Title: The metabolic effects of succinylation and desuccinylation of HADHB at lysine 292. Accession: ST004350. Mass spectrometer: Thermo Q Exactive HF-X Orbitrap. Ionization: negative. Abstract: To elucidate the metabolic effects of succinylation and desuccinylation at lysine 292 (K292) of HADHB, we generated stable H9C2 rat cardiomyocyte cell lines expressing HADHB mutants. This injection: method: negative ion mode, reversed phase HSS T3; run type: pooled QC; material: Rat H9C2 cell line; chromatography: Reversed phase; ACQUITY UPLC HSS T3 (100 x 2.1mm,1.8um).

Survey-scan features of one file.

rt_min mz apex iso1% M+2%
3.47 87.0078 1.1e7 - -
3.52 89.0234 4.5e7 - -
3.54 171.0654 8.0e6 9 -
3.54 273.1247 6.6e6 18 -
3.55 307.1118 2.7e8 16 4
3.55 229.1338 5.9e7 16 1
3.55 351.1009 2.2e7 19 5
3.55 373.0825 1.2e7 19 6
3.55 449.0771 6.8e6 17 6
3.59 173.0814 1.2e7 9 -
3.62 87.0078 1.1e7 - -
3.69 159.1014 1.5e7 9 -
3.72 151.0386 1.4e7 10 -
3.72 87.0078 1.1e7 - -
3.81 137.0232 2.3e7 8 -
3.84 89.0234 4.7e7 - -
3.85 573.2714 9.3e6 31 12
3.86 88.0393 7.2e6 4 -
3.91 371.0598 7.4e6 27 7
3.96 101.0597 1.2e7 7 -
4.01 353.0477 1.4e8 20 4
4.04 157.0859 1.5e7 9 -
4.10 235.0005 3.0e8 11 9
4.10 278.9888 1.9e8 13 8
4.10 150.0009 2.7e7 10 4
4.10 232.9843 2.3e7 - -
4.10 174.9964 1.4e7 9 -
4.13 225.0614 1.3e8 - -
4.13 241.0716 4.9e7 14 -
4.13 149.0088 2.3e7 - -
4.13 226.0614 1.5e7 - -
4.13 227.0574 8.4e6 - -
4.14 165.0397 2.0e8 - -
4.14 166.0396 1.8e7 9 -
4.14 167.0367 1.3e7 - -
4.14 201.0169 7.7e6 - -
4.15 187.0964 1.3e8 10 -
4.15 331.1327 1.7e7 15 -
4.15 183.1022 9.8e6 10 -
4.15 209.0791 9.4e6 - -
4.15 125.0960 7.0e6 - -
4.17 292.1082 1.0e7 22 -
4.19 184.0183 1.1e7 - -
4.20 126.0599 2.2e9 8 -
4.20 125.0533 1.0e8 - -
4.20 275.1104 3.8e7 17 -
4.20 208.0637 2.6e7 12 -
4.20 454.1093 1.2e7 22 11
4.20 98.0649 6.7e6 - -
4.21 89.0234 4.6e7 - -
4.21 270.0787 8.5e6 - -
4.22 121.0284 2.4e8 8 -
4.25 87.0077 1.2e7 5 -
4.26 89.0234 4.7e7 - -
4.27 173.1169 7.0e6 14 -
4.27 145.0860 6.3e6 - -
4.30 155.0702 6.7e6 12 -
4.31 87.0078 1.1e7 - -
4.32 223.0276 3.6e7 - -
4.32 241.0384 1.3e7 - -
4.32 277.0157 7.2e6 16 38
4.37 182.9879 4.6e7 3 -
4.37 141.0162 3.8e7 - -
4.37 112.9846 2.8e7 3 -
4.42 89.0234 4.4e7 - -
4.44 329.1908 2.7e7 18 5
4.44 183.1022 1.2e7 13 -
4.45 356.1264 7.0e6 18 -
4.50 221.0808 3.4e7 14 -
4.56 150.0009 1.6e9 7 5
4.56 232.0047 1.0e7 9 -
4.57 138.0187 6.4e7 6 -
4.57 78.9580 1.4e7 - -
4.59 223.0275 4.9e7 - -
4.59 241.0387 2.0e7 - -
4.59 224.0277 8.0e6 - -
4.59 88.0393 8.0e6 - -
4.64 183.1022 1.6e7 12 -
4.64 317.0156 8.0e6 17 8
4.64 159.1015 7.3e6 - -
4.65 89.0234 4.4e7 - -
4.65 225.1122 8.4e6 15 -
4.66 201.1128 2.0e7 13 -
4.69 302.1431 8.4e6 18 -
4.70 192.0484 4.2e7 13 5
4.70 333.0915 3.7e7 17 4
4.70 289.1004 9.9e6 16 -
4.71 137.0344 6.4e6 - -
4.72 171.1014 1.4e8 10 1
4.74 89.0234 4.3e7 - -
4.76 78.9580 1.1e7 - -
4.81 119.0337 4.7e7 - -
4.81 470.1404 2.3e7 22 11
4.81 228.1595 2.0e7 14 -
4.82 173.1169 1.3e7 9 -
4.84 87.0078 1.2e7 - -
4.85 89.0234 4.2e7 - -
4.85 365.1165 1.0e7 20 -
4.86 126.1443 3.3e8 6 1
4.86 101.0231 1.3e7 - -
4.86 208.1476 6.7e6 9 -
4.87 125.1381 6.0e7 - -
4.90 149.0596 1.1e7 9 -
4.91 183.0039 5.6e7 7 2
4.91 115.0753 3.0e7 6 -
4.91 135.0441 8.0e6 9 -
5.01 197.1180 4.3e7 11 1
5.02 169.0858 1.2e7 10 -
5.04 152.0340 7.9e6 - -
5.06 161.0594 8.1e7 11 -
5.06 146.0362 4.2e7 9 1
5.06 221.0808 2.2e7 14 -
5.06 188.9508 1.7e7 7 63
5.06 133.0647 1.3e7 10 -
5.07 165.9780 3.1e7 7 10
5.07 215.1287 2.0e7 10 -
5.10 87.0077 9.5e6 - -
5.12 89.0234 3.9e7 - -
5.16 87.0078 1.0e7 - -
5.16 357.0621 8.4e6 20 -
5.17 255.2319 1.9e7 - -
5.17 78.9580 1.0e7 - -
5.17 253.1437 8.7e6 14 -
5.19 242.1764 2.8e8 16 2
5.19 278.1529 9.3e6 15 31
5.21 201.1128 1.0e7 12 -
5.21 173.1171 7.9e6 12 -
5.22 152.0339 2.4e7 8 -
5.24 185.1176 1.1e7 11 -
5.24 87.0077 1.0e7 - -
5.25 558.2305 8.1e6 28 11
5.27 223.0276 1.5e7 - -
5.30 87.0077 9.7e6 - -
5.31 149.0596 1.0e8 10 -
5.34 526.2225 2.4e7 29 7
5.34 78.9580 9.7e6 - -
5.35 163.0757 1.2e8 11 1
5.36 290.1400 9.5e6 17 -
5.37 244.1363 9.9e6 15 5
5.39 259.0967 2.3e7 15 -
5.40 265.1441 8.8e6 16 -
5.40 556.2158 7.5e6 30 -
5.44 87.0078 1.0e7 - -
5.46 229.1432 1.5e7 13 -
5.47 411.3055 5.4e7 36 7
5.47 197.0200 9.4e6 - -
5.52 129.0908 2.9e7 7 -
5.52 249.1128 1.0e7 14 -
5.54 199.0967 8.8e6 12 -
5.56 261.1120 7.0e7 17 -
5.56 217.1224 7.2e6 15 -
5.56 166.0503 6.4e6 - -
5.57 241.1439 3.3e7 13 -
5.57 197.1537 1.2e7 12 -
5.59 183.1022 6.2e7 12 1
5.59 139.1116 1.9e7 10 -
5.59 221.0808 1.5e7 14 -
5.60 297.0470 1.1e7 - -
5.61 213.1490 7.4e6 14 -
5.64 237.1128 8.5e6 15 -
5.65 215.1286 2.1e7 14 -
5.66 89.0234 3.3e7 - -
5.70 199.1328 1.4e7 13 -
5.70 217.1223 8.8e6 15 -
5.72 297.0467 4.0e7 24 15
5.72 223.0274 3.2e7 - -
5.72 315.0567 8.1e6 28 18
5.74 251.1278 1.4e7 16 -
5.74 249.1127 6.9e6 12 -
5.79 197.1180 2.3e7 12 -
5.79 193.0861 8.5e6 12 -
5.82 243.1604 1.8e7 14 -
5.84 197.0200 2.7e7 8 -
5.86 241.1438 8.6e6 - -
5.88 270.2071 1.4e7 11 -
5.88 285.2064 8.2e6 18 -
5.89 143.1066 3.1e7 - -
5.89 241.0395 1.0e7 - -
5.90 239.0591 1.5e9 18 10
5.90 223.0274 9.1e8 16 10
5.90 275.0368 2.2e7 - -
5.90 299.0798 1.1e7 21 -
5.90 277.0331 1.0e7 22 -
5.90 226.0240 8.9e6 - -
5.91 163.0754 2.0e7 - -
5.91 206.1171 1.1e7 - -
5.94 253.1436 3.7e7 14 -
5.94 209.1538 2.7e7 12 -
5.94 761.5784 1.0e7 - -
5.98 411.3053 1.1e9 36 7
5.98 823.6214 4.5e8 75 29
5.98 447.2825 1.3e8 40 33
5.98 509.2837 3.1e7 42 9
5.98 91.5127 1.6e7 - -
5.98 845.5954 1.5e7 - -
5.98 822.6079 1.4e7 - -
5.98 410.2998 1.3e7 - -
5.98 91.6246 1.1e7 - -
5.98 102.8248 8.2e6 - -
5.99 116.9275 1.3e8 - -
